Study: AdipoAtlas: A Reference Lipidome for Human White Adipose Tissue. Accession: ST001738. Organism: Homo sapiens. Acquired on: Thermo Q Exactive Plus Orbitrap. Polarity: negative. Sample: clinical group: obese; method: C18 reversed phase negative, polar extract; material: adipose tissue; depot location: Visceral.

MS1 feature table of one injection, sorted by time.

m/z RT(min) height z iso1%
594.854 21.21 3.9e4 - -
656.885 21.22 1.9e5 1 13
718.855 21.22 9.3e4 - -
576.864 21.22 7.4e4 - -
786.843 21.22 5.4e4 - -
714.844 21.22 5.0e4 - -
640.839 21.22 4.8e4 - -
792.860 21.23 5.9e4 - -
672.859 21.23 4.6e4 - -
316.887 21.23 3.7e4 - -
650.868 21.23 1.7e5 1 13
288.936 21.23 6.3e4 - -
580.865 21.23 4.8e4 - -
589.901 21.23 4.7e4 - -
604.872 21.24 8.4e4 - -
634.890 21.24 5.0e4 - -
886.710 21.24 4.7e4 - -
500.853 21.24 4.0e4 - -
537.900 21.25 4.8e4 - -
681.614 21.26 4.9e4 - -
191.946 21.26 4.9e4 - -
160.976 21.28 1.7e5 - -
654.596 21.29 1.1e5 1 42
885.707 21.29 8.7e4 - -
372.901 21.29 5.2e4 - -
694.636 21.29 4.4e4 - -
664.625 21.30 6.1e5 1 50
160.976 21.33 1.8e5 - -
135.010 21.33 7.6e4 - -
132.869 21.34 3.8e4 - -
846.659 21.35 6.5e4 1 47
134.865 21.36 1.1e6 - -
856.688 21.37 3.2e5 1 45
160.976 21.37 1.8e5 - -
927.678 21.42 6.0e5 1 54
995.665 21.42 2.9e5 1 51
1063.653 21.42 1.4e5 1 59
849.662 21.42 7.6e4 1 42
924.676 21.42 6.6e4 - -
799.667 21.42 5.4e4 - -
1132.643 21.42 5.2e4 - -
985.637 21.42 4.4e4 - -
1120.800 21.44 4.6e4 1 80
1131.640 21.45 9.2e4 - -
668.621 21.45 6.0e4 1 48
917.650 21.45 4.8e4 1 52
929.685 21.46 9.1e4 - -
1199.627 21.46 4.8e4 - -
205.014 21.46 4.0e4 - -
134.865 21.47 1.0e6 - -
160.976 21.48 1.8e5 - -
989.649 21.48 4.4e4 - -
712.646 21.48 4.9e4 1 44
970.756 21.55 9.9e4 - -
704.656 21.55 4.5e4 1 38
112.987 21.56 5.2e4 - -
105.017 21.60 1.1e5 - -
1061.775 21.60 5.2e4 - -
670.591 21.61 3.0e5 1 41
160.976 21.61 1.8e5 - -
697.610 21.61 1.1e5 1 42
971.759 21.61 6.0e4 - -
707.639 21.61 5.8e4 - -
112.987 21.62 5.2e4 - -
673.591 21.63 3.8e4 - -
160.976 21.65 1.8e5 - -
710.631 21.67 3.8e4 - -
678.640 21.72 9.9e5 - -
652.625 21.73 9.1e4 1 49
679.644 21.74 4.7e5 - -
100.933 21.74 2.2e5 - -
669.615 21.74 9.9e4 - -
695.630 21.74 7.1e4 1 59
424.911 21.75 4.8e4 - -
670.608 21.78 5.9e4 - -
668.612 21.79 1.9e5 - -
680.647 21.79 1.1e5 1 22
692.656 21.80 7.9e4 1 58
874.710 21.80 4.2e4 - -
160.976 21.80 1.8e5 - -
530.867 21.80 5.5e4 - -
184.007 21.83 2.0e5 - -
873.707 21.83 7.5e4 - -
1134.816 21.83 5.2e4 1 49
138.860 21.84 1.4e5 - -
720.651 21.84 4.7e4 1 60
228.963 21.86 9.5e4 - -
136.862 21.89 2.3e5 - -
160.976 21.93 1.9e5 - -
216.937 21.93 6.0e4 - -
1075.790 21.94 7.5e4 1 71
666.641 21.94 6.1e4 1 48
265.875 21.95 6.5e4 - -
181.976 21.95 3.7e4 - -
984.771 22.00 1.4e5 1 54
720.632 22.02 3.8e4 - -
158.978 22.06 1.1e6 - -
684.607 22.06 6.1e5 1 45
711.626 22.06 2.6e5 1 43
762.623 22.06 7.1e4 1 51
808.613 22.06 6.2e4 1 57
112.987 22.06 5.4e4 - -
116.928 22.10 7.7e4 - -
310.931 22.12 5.9e5 - -
172.958 22.12 8.8e4 - -
312.875 22.12 4.7e4 - -
662.842 22.12 4.5e4 - -
256.955 22.12 7.9e4 - -
598.854 22.12 5.2e4 - -
368.889 22.17 1.5e5 - -
216.937 22.17 5.0e4 - -
574.848 22.18 3.9e4 - -
136.863 22.19 7.6e5 - -
438.874 22.20 4.2e4 - -
263.877 22.21 1.2e5 - -
230.766 22.21 3.8e4 - -
582.880 22.22 4.0e5 - -
436.877 22.23 1.1e5 - -
515.896 22.23 5.6e4 - -
666.842 22.23 4.8e4 - -
514.893 22.26 5.2e5 - -
462.880 22.26 4.3e4 - -
526.866 22.31 7.5e4 - -
244.888 22.31 4.1e4 - -
696.651 22.31 3.8e4 1 50
1089.805 22.31 3.6e4 - -
998.787 22.35 1.8e5 1 61
390.891 22.35 1.2e5 - -
447.909 22.35 5.0e4 - -
988.756 22.35 4.1e4 1 51
823.631 22.37 5.0e4 - -
662.643 22.37 4.7e4 1 38
712.838 22.39 3.9e4 - -
734.647 22.42 5.7e4 1 58
698.622 22.43 8.0e5 1 45
725.641 22.43 3.0e5 1 48
718.855 22.43 1.4e5 - -
822.628 22.43 7.3e4 - -
786.842 22.44 8.8e4 1 22
776.638 22.44 7.9e4 1 59
650.868 22.44 2.3e5 - -
792.859 22.44 1.3e5 - -
560.886 22.45 4.4e4 - -
854.830 22.51 5.5e4 - -
137.035 22.52 7.6e4 - -
708.826 22.52 5.8e4 - -
680.656 22.52 4.9e4 - -
511.884 22.53 3.7e4 - -
451.291 22.58 9.8e4 - -
226.963 22.59 4.8e4 - -
115.921 22.61 4.6e5 - -
537.900 22.61 7.9e4 - -
116.921 22.61 7.3e4 - -
640.838 22.62 7.5e4 - -
133.012 22.62 4.9e4 - -
492.898 22.62 4.6e4 - -
506.861 22.62 4.1e4 - -
160.935 22.64 5.0e4 - -
205.014 22.64 4.6e4 - -
158.978 22.69 1.1e6 - -
605.887 22.69 6.1e4 - -
583.883 22.69 4.7e4 - -
354.909 22.69 4.6e4 - -
181.976 22.69 3.9e4 - -
556.873 22.69 3.7e4 - -
1012.802 22.71 9.1e4 1 65
159.975 22.72 8.7e4 - -
694.671 22.72 3.7e4 - -
458.868 22.73 5.0e4 - -
112.983 22.74 4.8e4 - -
638.824 22.75 3.7e4 - -
119.947 22.77 8.2e4 - -
158.975 22.79 6.4e5 - -
434.862 22.79 4.8e4 - -
722.666 22.79 3.8e4 - -
604.871 22.80 1.3e5 - -
572.851 22.80 1.1e5 - -
216.937 22.80 6.6e4 - -
570.836 22.80 5.2e4 - -
101.934 22.80 4.7e4 - -
420.899 22.82 4.1e4 - -
298.887 22.82 7.5e4 - -
594.854 22.82 5.7e4 - -
740.846 22.82 5.7e4 - -
1447.962 22.82 4.5e4 - -
662.829 22.82 3.7e4 - -
102.957 22.83 5.7e5 - -
370.886 22.83 5.4e4 - -
134.865 22.84 1.1e6 - -
458.879 22.86 9.5e4 - -
469.912 22.86 9.0e4 - -
504.864 22.93 1.2e5 - -
568.840 22.93 7.2e4 - -
230.900 22.93 5.5e4 - -
134.865 22.94 1.1e6 - -
100.933 22.94 3.3e5 - -
512.878 22.94 1.3e5 - -
432.865 22.94 8.1e4 - -
776.813 22.94 4.4e4 - -
578.868 22.95 3.0e5 1 12
